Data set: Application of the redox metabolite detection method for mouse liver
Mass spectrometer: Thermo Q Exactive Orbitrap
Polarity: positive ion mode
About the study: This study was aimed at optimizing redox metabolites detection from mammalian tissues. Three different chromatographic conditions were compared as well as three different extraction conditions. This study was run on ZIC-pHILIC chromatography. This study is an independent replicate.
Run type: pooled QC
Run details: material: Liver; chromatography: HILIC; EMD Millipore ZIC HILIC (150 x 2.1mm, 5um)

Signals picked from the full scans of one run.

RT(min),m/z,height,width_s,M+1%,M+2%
0.12,200.201,2.7e4,15,-,-
0.24,489.304,3.1e4,20,-,-
0.27,428.337,3.7e4,9,-,-
0.27,847.756,3.1e4,32,-,-
0.27,247.227,2.2e4,12,-,-
0.29,626.534,3.0e4,15,-,-
0.32,665.465,2.7e4,15,-,-
0.32,142.086,2.4e4,11,-,-
0.34,362.209,2.9e4,12,-,-
0.34,169.122,2.9e4,39,-,-
0.37,444.404,4.1e4,54,-,-
0.37,91.054,2.8e4,12,-,-
0.37,118.065,2.7e4,21,-,-
0.37,333.300,2.7e4,17,-,-
0.37,131.118,2.6e4,12,-,-
0.39,450.369,2.8e4,20,-,-
0.39,191.128,2.6e4,23,-,-
0.39,251.047,2.4e4,8,-,-
0.39,277.237,2.4e4,26,-,-
0.42,159.138,2.0e4,23,-,-
0.44,710.628,4.0e4,97,-,-
0.44,220.199,2.4e4,11,-,-
0.47,337.143,2.9e4,17,-,-
0.49,116.016,2.5e4,11,-,-
0.49,287.221,2.5e4,12,-,-
0.54,211.169,3.5e4,20,-,-
0.54,185.092,2.4e4,17,-,-
0.57,172.141,2.9e4,53,-,-
0.57,189.148,2.7e4,11,-,-
0.59,128.071,2.5e4,30,-,-
0.64,139.112,4.1e4,94,-,-
0.64,279.180,2.2e4,18,-,-
0.67,621.439,3.7e4,71,-,-
0.67,200.201,2.8e4,27,-,-
0.67,150.128,2.3e4,24,-,-
0.69,174.992,3.4e4,94,-,-
0.69,860.767,3.2e4,29,-,-
0.69,135.080,3.1e4,29,-,-
0.69,473.343,2.8e4,24,-,-
0.69,741.678,2.5e4,11,-,-
0.69,133.086,2.1e4,15,-,-
0.72,496.420,3.8e4,71,-,-
0.72,358.980,2.7e4,30,-,-
0.72,927.816,2.5e4,14,-,-
0.72,891.817,2.3e4,8,-,-
0.72,294.263,2.3e4,11,-,-
0.72,252.217,2.2e4,14,-,-
0.72,116.071,2.1e4,17,-,-
0.74,273.253,3.7e4,86,-,-
0.74,121.040,3.4e4,62,-,-
0.74,480.234,3.3e4,66,-,-
0.74,139.075,3.3e4,57,-,-
0.74,284.294,2.7e4,14,-,-
0.74,492.453,2.3e4,17,-,-
0.74,118.065,2.2e4,6,-,-
0.77,769.709,3.6e4,84,-,-
0.77,168.946,3.1e4,71,-,-
0.77,369.351,2.9e4,9,-,-
0.77,252.159,2.8e4,29,-,-
0.79,205.137,4.1e4,78,-,-
0.79,738.659,3.4e4,83,-,-
0.79,657.585,3.4e4,62,-,-
0.79,319.284,3.3e4,18,-,-
0.79,489.303,3.1e4,12,-,-
0.79,466.410,3.0e4,30,-,-
0.79,249.206,2.9e4,12,-,-
0.79,123.080,2.7e4,15,-,-
0.82,138.091,3.0e4,42,-,-
0.82,287.221,2.8e4,39,-,-
0.84,241.154,4.2e4,89,-,-
0.84,236.113,2.9e4,17,-,-
0.84,376.060,2.6e4,11,-,-
0.87,173.154,3.0e4,54,-,-
0.87,439.382,2.9e4,21,-,-
0.87,958.876,2.2e4,11,-,-
0.92,783.725,2.7e4,27,-,-
0.92,91.054,2.7e4,14,-,-
0.92,235.154,2.6e4,12,-,-
0.95,220.199,2.5e4,21,-,-
0.97,459.415,3.2e4,44,-,-
0.97,266.914,3.1e4,86,-,-
0.97,362.210,3.1e4,12,-,-
0.97,79.021,2.5e4,15,-,-
0.97,111.055,2.3e4,9,-,-
0.97,195.138,2.1e4,14,-,-
1.00,185.117,2.9e4,14,-,-
1.00,141.051,2.8e4,51,-,-
1.00,417.040,2.6e4,35,-,-
1.00,157.122,1.9e4,8,-,-
1.02,150.112,4.2e4,80,-,-
1.02,839.786,3.7e4,97,-,-
1.02,898.782,3.5e4,50,-,-
1.02,629.553,3.4e4,33,-,-
1.02,767.693,3.2e4,33,-,-
1.02,280.105,3.2e4,54,-,-
1.02,793.709,2.7e4,69,-,-
1.02,278.269,2.7e4,45,-,-
1.02,332.999,2.6e4,42,-,-
1.02,118.065,2.4e4,11,-,-
1.02,338.341,2.3e4,23,-,-
1.05,685.615,3.9e4,84,-,-
1.05,235.180,3.2e4,41,-,-
1.05,405.300,3.0e4,20,-,-
1.05,337.296,3.0e4,68,-,-
1.05,217.107,2.7e4,14,-,-
1.05,520.485,2.6e4,14,-,-
1.05,461.272,2.6e4,17,-,-
1.05,115.964,2.5e4,11,-,-
1.07,225.196,3.1e4,89,-,-
1.07,220.177,2.8e4,24,-,-
1.10,122.060,2.7e4,6,-,-
1.10,226.097,2.7e4,30,-,-
1.12,150.128,2.8e4,11,-,-
1.17,200.201,2.5e4,18,-,-
1.17,760.219,2.2e4,23,-,-
1.20,866.812,3.9e4,83,-,-
1.20,188.129,2.9e4,56,-,-
1.20,372.318,2.9e4,20,-,-
1.22,172.097,3.3e4,81,-,-
1.22,138.091,3.0e4,42,-,-
1.22,130.154,2.9e4,33,-,-
1.22,336.105,2.7e4,30,-,-
1.22,294.264,2.6e4,21,-,-
1.22,193.159,2.3e4,29,-,-
1.25,180.159,3.3e4,100,-,-
1.27,752.513,3.2e4,66,-,-
1.27,713.647,2.8e4,69,-,-
1.27,417.376,2.8e4,24,-,-
1.27,127.075,2.7e4,56,-,-
1.27,247.227,2.7e4,63,-,-
1.30,533.387,4.1e4,35,-,-
1.30,807.725,2.7e4,15,-,-
1.30,888.798,2.4e4,24,-,-
1.32,333.299,3.4e4,35,-,-
1.32,898.782,3.2e4,18,-,-
1.32,860.768,2.3e4,12,-,-
1.32,170.154,2.1e4,21,-,-
1.35,279.180,2.5e4,29,-,-
1.35,223.064,2.3e4,15,-,-
1.35,754.689,2.1e4,14,-,-
1.35,361.234,1.9e4,11,-,-
1.37,74.080,3.5e4,14,-,-
1.37,892.828,2.9e4,33,-,-
1.37,230.916,2.6e4,11,-,-
1.37,195.186,2.5e4,9,-,-
1.40,252.159,3.4e4,26,-,-
1.40,319.284,2.9e4,39,-,-
1.40,87.044,2.5e4,27,-,-
1.40,109.101,2.3e4,41,-,-
1.40,128.071,2.2e4,18,-,-
1.42,196.126,2.7e4,35,-,-
1.42,445.120,2.5e4,20,-,-
1.42,118.068,2.4e4,18,-,-
1.42,299.054,2.1e4,14,-,-
1.42,663.453,1.9e4,12,-,-
1.45,364.136,4.1e4,98,-,-
1.45,461.273,3.1e4,21,-,-
1.45,934.873,2.9e4,72,-,-
1.45,159.138,2.6e4,12,-,-
1.45,128.143,2.4e4,23,-,-
1.45,126.128,2.2e4,17,-,-
1.47,521.439,2.8e4,9,-,-
1.47,122.060,2.7e4,17,-,-
1.47,127.112,2.4e4,17,-,-
1.50,158.190,3.1e4,65,-,-
1.50,142.086,2.6e4,17,-,-
1.50,229.086,2.4e4,54,-,-
1.50,708.512,2.2e4,18,-,-
1.52,172.141,2.7e4,17,-,-
1.52,123.080,2.6e4,32,-,-
1.52,759.220,2.4e4,21,-,-
1.52,185.154,2.4e4,15,-,-
1.55,417.040,3.9e4,29,-,-
1.55,240.142,3.5e4,77,-,-
1.55,600.468,2.8e4,14,-,-
1.55,322.910,2.7e4,12,-,-
1.55,116.016,2.2e4,32,-,-
1.57,238.180,2.7e4,9,-,-
1.57,143.107,2.5e4,12,-,-
1.57,304.205,2.3e4,12,-,-
1.57,612.181,2.2e4,20,-,-
1.60,146.165,3.8e4,87,-,-
1.60,291.253,3.8e4,47,-,-
1.60,337.143,3.3e4,27,-,-
1.60,370.431,3.2e4,97,-,-
1.60,305.171,3.0e4,62,-,-
1.60,535.265,2.9e4,15,-,-
1.60,439.382,2.5e4,36,-,-
1.60,300.201,2.3e4,12,-,-
1.62,422.338,4.0e4,86,-,-
1.62,121.040,3.5e4,29,-,-
1.62,616.477,3.3e4,15,-,-
1.62,195.088,3.2e4,33,-,-
1.62,340.267,3.1e4,12,-,-
1.62,74.060,3.0e4,57,-,-
1.62,891.817,2.9e4,44,-,-
1.62,333.299,2.7e4,9,-,-
1.62,527.434,2.6e4,9,-,-
1.62,448.350,2.5e4,17,-,-
1.62,88.022,2.1e4,14,-,-
